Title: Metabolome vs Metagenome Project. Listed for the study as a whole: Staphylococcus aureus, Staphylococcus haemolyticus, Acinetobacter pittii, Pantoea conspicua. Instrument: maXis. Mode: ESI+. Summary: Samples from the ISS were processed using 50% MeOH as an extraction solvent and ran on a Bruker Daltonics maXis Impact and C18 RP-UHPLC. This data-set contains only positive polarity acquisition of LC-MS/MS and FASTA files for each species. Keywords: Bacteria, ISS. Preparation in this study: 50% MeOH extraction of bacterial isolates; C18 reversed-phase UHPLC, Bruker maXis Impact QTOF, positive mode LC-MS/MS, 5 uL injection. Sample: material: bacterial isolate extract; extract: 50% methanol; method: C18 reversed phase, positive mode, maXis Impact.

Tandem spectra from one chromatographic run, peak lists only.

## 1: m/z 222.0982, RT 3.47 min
<mass_to_charge>93.064 103.047 104.051 120.073 121.076 131.042</mass_to_charge>
<relInt>31 220 43 999 135 37</relInt>

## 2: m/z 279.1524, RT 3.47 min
<mass_to_charge>86.089 93.064 103.048 107.052 110.066 117.060 119.042 120.072 121.067 124.079 132.076 141.089 146.052 146.078 149.013 149.066 155.037 155.074 162.065 165.013 165.098 167.106 176.042 182.071 184.020 185.097 186.022 202.033 206.072 221.110 223.073 232.062 233.054 235.076 277.178 279.155</mass_to_charge>
<relInt>217 134 165 160 164 168 160 999 277 181 144 144 287 140 213 148 136 189 136 140 146 183 138 144 136 140 231 136 265 152 136 148 223 170 154 136</relInt>

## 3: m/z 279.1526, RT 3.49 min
<mass_to_charge>60.956 86.090 87.092 98.089 100.064 103.048 105.063 108.059 112.029 120.072 120.110 121.076 125.100 129.059 130.044 130.059 131.041 144.032 149.017 149.065 160.027 163.081 166.076 175.076 178.074 181.952 188.062 198.942 203.105 205.087 206.066 213.069 213.121 231.096 250.084 277.073</mass_to_charge>
<relInt>97 531 116 105 109 110 116 103 97 999 99 140 112 99 115 112 249 115 102 156 110 110 188 166 103 99 103 109 138 105 124 119 180 164 113 109</relInt>

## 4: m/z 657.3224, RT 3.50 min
<mass_to_charge>84.074 86.092 110.064 120.073 127.078 129.093 136.063 141.093 143.073 155.073 159.069 169.088 171.066 183.135 185.077 187.061 189.077 199.098 209.076 213.076 217.121 226.107 229.105 229.137 233.114 240.119 245.094 256.116 300.137 311.157 326.186 327.186 344.161 383.147 500.225 657.326</mass_to_charge>
<relInt>54 64 44 57 194 108 39 42 73 78 46 58 90 122 40 66 109 77 61 46 59 41 58 41 42 62 42 37 62 47 48 40 50 48 45 999</relInt>

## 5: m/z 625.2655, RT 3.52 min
<mass_to_charge>86.090 110.064 120.074 129.094 171.064 181.083 189.074 247.917 263.122 289.925 331.935 334.166 346.126 351.178 362.157 363.157 393.944 411.958 413.946 415.946 455.957 456.952 475.962 477.960 539.973 540.975 557.980 621.988 622.991 625.268</mass_to_charge>
<relInt>33 105 59 80 61 38 30 37 62 43 36 66 33 43 99 68 47 36 37 41 58 32 48 85 163 39 61 999 376 43</relInt>

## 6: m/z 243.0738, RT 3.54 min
<mass_to_charge>103.048 104.043 105.067 118.059 128.040 130.058 130.128 131.061 139.052 145.067 146.069 153.038 157.056 170.062 171.066 172.077 173.079 182.073 190.088 197.073 197.990 198.056 199.058 200.074 201.082 216.065 217.068 225.059 226.054 230.067 233.064 241.154 243.074</mass_to_charge>
<relInt>190 53 34 121 47 197 34 47 37 468 68 47 109 425 94 959 98 34 40 81 32 999 145 204 46 530 67 39 53 31 32 49 422</relInt>

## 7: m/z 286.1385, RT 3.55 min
<mass_to_charge>86.092 93.061 97.063 107.041 120.077 122.060 130.058 131.061 131.110 132.073 141.061 146.072 158.047 159.080 169.057 171.099 172.082 180.025 182.083 185.060 195.142 199.081 199.115 206.128 209.037 211.080 212.186 223.075 227.044 227.100 234.058 239.117 243.015 245.054 262.033 267.101</mass_to_charge>
<relInt>155 109 113 193 112 260 999 182 112 128 126 109 113 126 118 168 172 121 164 140 124 188 188 120 134 158 166 290 214 110 110 110 118 132 112 140</relInt>

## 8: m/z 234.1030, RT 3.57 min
<mass_to_charge>74.986 86.101 97.962 99.978 102.047 102.937 104.046 104.992 106.052 107.966 112.000 119.989 121.094 127.003 133.024 133.059 134.024 135.022 137.042 140.101 141.104 150.051 152.038 155.001 158.093 159.084 167.057 173.016 183.046 186.104 187.114 192.937 206.071 207.083 208.080 220.095</mass_to_charge>
<relInt>119 132 107 101 163 89 962 127 104 98 108 89 91 89 999 105 89 193 130 554 155 546 92 94 97 97 91 92 127 290 95 97 100 161 95 92</relInt>

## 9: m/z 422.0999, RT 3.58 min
<mass_to_charge>84.038 110.065 117.053 120.076 124.070 129.097 130.081 132.075 134.053 135.055 136.051 146.090 152.062 153.067 156.071 165.094 167.108 169.070 171.066 173.124 183.103 186.112 196.094 197.092 213.104 221.119 227.077 247.102 249.086 251.158 271.045 272.049 289.136 295.122 404.100 422.100</mass_to_charge>
<relInt>57 63 55 125 106 85 50 62 847 56 43 55 999 124 86 48 47 43 47 53 43 51 44 70 56 46 47 60 43 50 614 80 52 43 44 213</relInt>

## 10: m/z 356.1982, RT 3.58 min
<mass_to_charge>84.039 86.068 86.092 87.094 88.037 107.047 108.062 112.034 114.033 114.084 120.072 129.059 132.095 134.091 139.076 144.071 148.040 152.109 160.068 167.052 167.148 169.123 175.114 187.084 190.078 197.118 198.119 202.040 202.067 207.100 219.070 225.114 251.104 268.157 314.079 344.146</mass_to_charge>
<relInt>344 45 429 105 43 47 45 42 70 101 91 430 155 109 63 74 41 49 42 55 46 137 65 42 45 999 50 42 46 56 43 55 43 45 48 47</relInt>

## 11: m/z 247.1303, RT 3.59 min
<mass_to_charge>85.034 91.049 93.065 103.048 104.052 105.064 113.028 114.032 117.062 118.058 119.067 120.074 121.077 129.061 130.057 132.073 142.069 144.073 148.067 156.080 157.090 159.093 174.118 175.122 219.137 247.131</mass_to_charge>
<relInt>63 68 38 207 41 79 220 40 96 86 48 999 88 62 63 49 56 45 31 96 64 30 602 93 32 41</relInt>

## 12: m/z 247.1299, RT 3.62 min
<mass_to_charge>84.076 91.048 93.036 95.083 98.055 100.069 103.047 105.064 112.995 113.026 117.063 120.074 122.095 124.987 126.038 130.060 131.045 131.067 132.071 146.089 148.102 153.016 156.078 157.086 165.051 165.102 167.056 174.118 175.122 176.007 179.016 180.006 188.077 196.997 202.112 239.063</mass_to_charge>
<relInt>72 73 74 75 70 119 266 193 81 390 151 999 77 91 72 177 102 78 116 79 86 76 74 79 70 70 79 574 197 70 76 70 71 73 90 72</relInt>

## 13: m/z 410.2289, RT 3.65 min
<mass_to_charge>84.076 86.091 87.094 103.046 120.074 121.077 129.095 130.079 141.095 147.105 148.108 156.093 159.082 170.049 183.103 191.106 192.110 199.170 200.128 201.113 202.116 211.099 218.137 219.101 219.141 227.158 229.105 230.108 233.151 261.144 331.146 342.182 343.183 365.197 366.201 376.166</mass_to_charge>
<relInt>59 419 32 39 765 65 215 185 46 331 34 97 57 39 107 117 32 211 116 999 104 37 399 54 56 42 490 79 110 49 46 132 34 271 56 66</relInt>

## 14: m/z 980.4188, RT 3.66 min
<mass_to_charge>84.075 115.077 120.074 129.093 136.070 138.047 141.095 143.110 155.072 171.067 173.083 183.139 184.101 189.073 203.053 212.090 213.097 226.103 229.141 244.114 255.084 311.147 339.152 343.139 361.164 368.174 396.138 415.173 465.177 617.223 716.798 822.357 822.853 977.503 978.413 980.418</mass_to_charge>
<relInt>290 296 281 313 305 254 190 207 467 262 276 388 212 273 200 539 237 208 999 239 198 193 201 274 207 191 195 234 207 281 195 218 367 369 207 523</relInt>

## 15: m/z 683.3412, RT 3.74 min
<mass_to_charge>86.094 110.065 120.076 127.079 129.095 130.040 136.071 141.095 143.073 155.074 156.075 165.093 170.055 171.067 172.100 183.138 187.062 189.076 198.082 199.096 207.102 212.089 227.091 244.114 245.105 268.153 269.150 284.114 339.221 341.165 357.200 399.145 480.162 489.237 527.202 681.316</mass_to_charge>
<relInt>278 279 512 329 852 210 326 325 195 999 205 271 212 408 237 212 294 195 235 264 232 205 316 228 274 641 218 201 197 232 198 218 247 211 207 238</relInt>

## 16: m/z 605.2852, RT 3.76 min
<mass_to_charge>104.047 115.083 120.075 129.099 133.027 136.072 150.055 155.074 181.092 183.144 198.118 201.118 209.088 211.139 226.111 227.116 249.119 278.143 296.157 306.135 323.165 406.197 413.236 428.179 434.194 435.201 436.227 456.174 467.227 467.727 469.197 495.248 544.266 566.247 567.251 599.332</mass_to_charge>
<relInt>139 401 202 217 211 127 393 195 798 182 297 113 762 140 514 100 223 246 101 109 211 220 105 196 227 155 131 235 112 101 164 103 158 999 332 108</relInt>

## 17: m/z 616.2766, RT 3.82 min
<mass_to_charge>86.056 110.068 120.077 129.099 136.073 171.072 181.092 209.086 390.163 424.689 447.699 453.197 453.699 467.219 475.215 475.712 476.211 476.709 489.205 498.217 498.718 502.731 503.231 503.734 524.747 525.248 526.239 547.745 548.249 550.753 551.259 613.265 613.765 614.269 614.770 616.277</mass_to_charge>
<relInt>259 313 311 636 322 228 260 383 228 374 276 233 444 391 382 506 290 402 284 416 288 488 584 254 451 563 411 782 527 313 257 999 987 506 320 765</relInt>

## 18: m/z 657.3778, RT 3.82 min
<mass_to_charge>84.042 84.077 120.077 126.050 129.097 141.099 147.073 167.115 169.091 169.132 171.072 171.144 183.144 188.063 195.108 197.121 199.139 200.141 201.114 213.117 226.112 263.131 264.134 298.204 360.183 361.185 397.165 459.240</mass_to_charge>
<relInt>33 50 78 44 102 38 36 34 32 53 38 160 41 48 39 80 189 34 35 52 38 622 73 54 999 265 34 48</relInt>

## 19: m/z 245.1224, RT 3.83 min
<mass_to_charge>81.043 95.058 103.052 107.046 108.065 119.044 120.077 121.025 123.053 123.086 131.046 132.073 135.051 136.060 137.065 138.072 146.055 147.063 148.073 151.082 152.082 174.119 175.082 185.100 186.082 200.105 201.098 215.078 229.091 230.099 231.102 245.122</mass_to_charge>
<relInt>57 125 40 113 45 54 31 72 38 75 58 31 60 839 141 56 116 63 104 256 40 39 193 34 43 42 64 76 205 999 130 519</relInt>

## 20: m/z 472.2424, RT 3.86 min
<mass_to_charge>84.080 86.093 104.048 112.031 120.078 129.098 130.060 138.052 151.128 155.077 156.072 159.068 164.036 170.055 187.102 196.082 213.121 214.152 220.061 221.131 222.081 233.153 235.110 237.107 240.125 269.127 295.098 311.146 339.120 353.132 363.123 409.222 427.226 469.245 469.753 472.244</mass_to_charge>
<relInt>96 101 66 70 138 122 64 74 74 108 78 80 64 138 76 66 71 96 72 78 68 65 77 63 70 68 76 74 68 76 72 75 72 73 66 999</relInt>

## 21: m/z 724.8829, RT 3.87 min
<mass_to_charge>84.080 86.093 101.065 103.051 104.051 110.068 116.067 120.077 129.097 133.057 136.069 147.071 169.131 171.072 173.119 181.054 183.143 185.160 186.159 198.073 201.118 213.154 229.113 229.145 242.179 258.136 263.095 263.129 280.120 285.156 296.186 450.220 456.200 457.259 528.795 613.269</mass_to_charge>
<relInt>274 304 224 235 216 211 184 999 668 310 194 163 209 205 161 159 293 451 161 159 251 403 160 214 169 234 325 278 348 196 170 190 160 159 194 216</relInt>

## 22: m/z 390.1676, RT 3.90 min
<mass_to_charge>77.033 86.092 91.046 103.046 104.046 107.039 119.038 120.069 121.073 136.063 142.043 146.020 146.047 149.014 157.107 166.030 167.005 172.103 182.053 185.095 186.082 197.094 231.098 232.085 244.099 256.077 262.089 266.166 284.110 311.046 321.050 327.950 329.049 331.111 333.039 333.104</mass_to_charge>
<relInt>152 161 131 219 132 136 145 999 362 129 127 131 136 224 148 161 191 136 154 155 203 230 198 129 131 139 145 143 131 261 132 155 127 182 228 129</relInt>

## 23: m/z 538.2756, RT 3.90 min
<mass_to_charge>86.090 110.062 120.070 121.071 127.078 129.089 130.072 136.061 159.073 166.069 169.117 170.120 171.064 183.065 183.098 197.111 217.117 226.132 229.056 229.100 229.135 235.087 236.089 240.111 263.080 263.115 269.073 285.098 308.131 309.136 326.175 328.193 333.035 385.017 411.138 424.243</mass_to_charge>
<relInt>295 159 939 172 168 257 291 155 181 251 999 203 169 162 251 546 143 156 155 272 171 517 161 152 210 202 153 184 345 180 146 342 291 166 162 206</relInt>

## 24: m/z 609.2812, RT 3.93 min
<mass_to_charge>183.053 183.126 184.128 231.141 238.087 266.079 267.082 311.040 351.157 352.160 353.161 379.148 380.151 450.211 478.204</mass_to_charge>
<relInt>53 356 55 48 44 521 78 35 999 216 34 269 77 97 78</relInt>

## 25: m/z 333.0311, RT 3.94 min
<mass_to_charge>63.093 91.048 95.037 98.041 98.978 105.061 106.060 120.070 130.052 136.032 142.073 144.051 156.068 169.072 172.113 173.061 174.079 185.055 187.998 188.063 189.047 195.049 203.098 206.065 211.124 213.117 224.049 232.061 256.058 290.039 294.016 296.086 310.920 313.167 319.119 333.028</mass_to_charge>
<relInt>141 135 149 133 179 318 133 151 205 145 215 143 147 145 143 135 141 143 171 149 179 153 143 201 141 161 147 163 133 153 161 159 137 193 135 999</relInt>

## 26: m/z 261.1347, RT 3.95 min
<mass_to_charge>62.892 85.032 86.089 91.044 93.060 102.036 103.044 104.046 105.059 113.023 114.031 114.081 115.040 119.060 120.069 121.073 129.058 130.055 132.068 142.054 143.067 144.064 146.082 148.061 170.091 171.088 171.109 172.976 188.125 189.128 216.115 233.141 247.095</mass_to_charge>
<relInt>31 43 62 126 81 31 265 48 135 264 71 68 79 45 999 115 38 50 91 31 63 62 86 45 119 48 34 36 439 49 72 46 32</relInt>

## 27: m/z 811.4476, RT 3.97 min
<mass_to_charge>120.076 155.077 169.129 195.106 197.122 226.149 254.143 255.144 263.132 264.134 296.186 325.216 326.215 353.206 354.211 360.181 361.184 362.184 407.252 424.278 425.287 452.274 453.276 811.446</mass_to_charge>
<relInt>32 104 75 32 127 67 216 35 219 34 43 137 33 232 66 999 215 33 46 140 35 225 65 65</relInt>

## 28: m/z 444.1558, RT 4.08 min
<mass_to_charge>84.080 95.060 98.035 102.051 112.077 112.112 117.055 120.079 129.102 130.104 136.075 144.046 156.077 158.061 158.095 170.058 188.072 196.077 197.164 198.123 200.068 208.106 211.137 234.116 260.088 268.083 297.162 298.140 301.121 314.091 369.391 372.112 426.155 429.278 441.043 444.153</mass_to_charge>
<relInt>267 116 129 138 114 138 110 345 120 149 330 177 169 140 189 224 173 121 126 141 114 164 124 165 136 108 137 137 110 267 108 128 209 122 109 999</relInt>

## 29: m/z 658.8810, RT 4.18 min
<mass_to_charge>84.081 86.098 110.072 120.084 129.104 136.078 173.095 173.131 181.064 183.155 184.159 187.153 195.117 211.150 230.117 235.112 258.119 263.144 264.149 331.170 360.200 361.204 363.193 373.143 382.179 383.189 399.196 403.202 422.258 430.256 462.229 471.279 524.310 563.290 622.343 658.879</mass_to_charge>
<relInt>99 105 209 114 173 133 81 98 86 679 214 86 79 199 122 91 81 881 125 105 999 82 86 83 242 87 80 116 119 151 104 89 82 82 98 138</relInt>

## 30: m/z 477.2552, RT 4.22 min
<mass_to_charge>97.068 101.074 120.082 129.104 136.076 152.078 158.099 183.154 189.089 206.154 211.144 226.122 233.169 243.074 246.116 251.103 257.095 263.144 319.140 323.062 323.158 329.091 329.186 334.164 338.151 352.183 353.178 365.687 370.703 401.715 402.212 420.186 429.237 429.740 451.253 473.760</mass_to_charge>
<relInt>207 202 999 324 282 268 242 681 346 240 230 303 259 233 202 216 202 303 207 212 230 249 275 212 287 273 219 270 207 242 383 259 392 287 404 237</relInt>

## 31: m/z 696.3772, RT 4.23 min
<mass_to_charge>84.078 98.057 120.075 126.051 129.097 166.080 167.114 169.128 183.143 195.107 197.123 198.119 229.111 263.130 264.134 265.133 269.150 296.186 298.166 308.186 313.155 360.180 361.182 362.187 381.238 409.229 509.291 519.277 537.284 538.285 610.336 620.319 638.330 639.328 692.870 693.361</mass_to_charge>
<relInt>83 44 44 57 48 33 51 41 35 90 46 30 37 735 120 30 41 41 38 38 50 999 332 61 44 87 36 35 63 33 52 69 119 36 48 97</relInt>

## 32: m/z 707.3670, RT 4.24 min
<mass_to_charge>84.079 86.091 98.058 104.052 116.064 120.076 121.083 126.050 129.097 156.072 167.077 167.115 183.143 184.142 195.105 200.135 211.137 213.114 228.128 244.128 263.131 272.124 285.114 313.142 342.184 360.180 361.186 362.176 382.158 428.718 478.251 509.187 573.293 638.329 647.245 707.368</mass_to_charge>
<relInt>103 92 107 93 82 198 90 288 210 97 77 95 309 140 154 158 204 105 90 87 868 86 80 82 78 999 233 133 142 125 104 83 83 82 87 727</relInt>

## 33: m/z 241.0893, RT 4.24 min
<mass_to_charge>108.037 110.970 122.100 137.140 138.982 140.044 146.061 151.021 152.920 152.952 153.011 159.007 166.052 167.055 168.059 169.071 170.072 171.089 185.064 186.069 193.071 194.075 195.049 195.084 205.070 206.076 211.079 211.985 212.086 222.069 223.081 224.085 225.082 236.023 239.147 241.091</mass_to_charge>
<relInt>62 53 58 54 74 262 77 70 51 54 51 51 57 999 113 389 93 57 650 58 409 157 54 83 55 223 931 54 147 77 447 103 55 51 124 157</relInt>

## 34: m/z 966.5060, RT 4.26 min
<mass_to_charge>263.133 360.185 361.187 381.204 409.199 480.270 508.264 509.266 607.330</mass_to_charge>
<relInt>131 999 185 40 120 38 146 43 76</relInt>

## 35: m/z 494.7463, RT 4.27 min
<mass_to_charge>120.077 138.050 139.085 140.067 169.130 170.132 171.147 188.062 197.124 198.125 235.098 263.132 264.132 266.105 282.137 285.114 292.122 296.189 310.132 311.137 334.167 335.171 360.181 361.187 381.203 382.166 383.167 388.711 389.240 403.188 409.198 433.230 458.215 480.267 481.229 482.231</mass_to_charge>
<relInt>325 94 96 295 999 126 102 280 450 107 189 596 210 129 107 312 290 276 536 153 307 106 349 124 372 945 252 144 141 139 342 302 175 100 817 199</relInt>

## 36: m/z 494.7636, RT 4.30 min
<mass_to_charge>120.082 129.104 138.053 140.073 167.083 169.135 170.137 180.106 188.068 197.130 235.106 244.096 263.141 264.143 266.114 282.146 285.122 286.133 292.131 296.197 310.143 311.151 334.176 360.191 361.196 381.218 382.176 383.179 388.717 390.203 403.196 409.210 433.247 434.256 481.246 482.250</mass_to_charge>
<relInt>256 85 130 165 94 999 101 85 130 238 223 90 238 128 101 101 130 111 199 163 308 94 153 157 104 236 482 151 126 92 119 306 164 97 414 223</relInt>

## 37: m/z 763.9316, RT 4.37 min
<mass_to_charge>86.096 102.054 110.069 120.078 126.054 130.084 167.151 183.148 184.153 189.086 195.112 197.130 211.143 213.122 263.138 264.140 308.196 360.191 361.194 382.174 386.229 428.736 485.262 494.331 513.800 528.293 576.318 632.344 658.872 659.351 707.390 707.892 708.396 708.893 751.434 763.936</mass_to_charge>
<relInt>59 36 60 59 83 47 43 382 58 37 72 45 188 43 426 94 55 999 213 93 35 38 46 37 39 49 53 36 52 38 433 309 122 114 48 152</relInt>

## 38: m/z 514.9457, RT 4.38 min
<mass_to_charge>86.095 98.059 120.081 126.053 129.102 165.137 171.072 183.150 209.141 211.143 246.122 263.146 330.163 351.679 352.167 352.664 360.190 371.202 401.709 402.229 407.714 415.213 423.730 424.203 424.727 429.231 444.716 451.242 451.747 477.750 488.275 493.747 499.769 500.226 500.764 501.271</mass_to_charge>
<relInt>236 313 777 173 461 180 165 999 170 655 205 307 187 222 182 166 182 168 349 163 157 159 162 165 159 290 207 405 271 318 188 170 239 193 204 173</relInt>

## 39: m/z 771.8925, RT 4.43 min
<mass_to_charge>84.041 86.094 98.058 110.067 129.097 136.072 150.054 157.131 173.148 183.142 198.081 211.138 215.133 216.091 240.126 243.127 263.134 265.116 360.185 528.297 579.308 613.350 644.820 645.297 645.822 671.812 685.320 693.350 693.841 715.361 715.849 716.346 718.864 750.394 752.887 771.893</mass_to_charge>
<relInt>248 396 242 201 999 635 905 226 194 261 453 399 206 293 295 341 526 213 242 270 191 208 279 246 244 217 195 474 493 217 218 269 264 193 237 791</relInt>

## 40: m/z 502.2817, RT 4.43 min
<mass_to_charge>86.095 120.078 126.049 129.098 130.049 169.127 181.093 183.143 184.143 187.062 195.109 197.051 197.124 201.117 211.138 217.121 226.120 230.108 247.120 263.132 271.051 284.047 296.190 308.185 329.117 329.206 330.125 343.183 345.018 360.177 365.219 391.226 392.226 408.246 426.253 492.301</mass_to_charge>
<relInt>152 271 250 178 165 250 211 296 188 276 159 158 403 217 360 162 152 158 164 666 161 164 191 277 168 145 149 146 152 999 172 304 217 218 253 148</relInt>
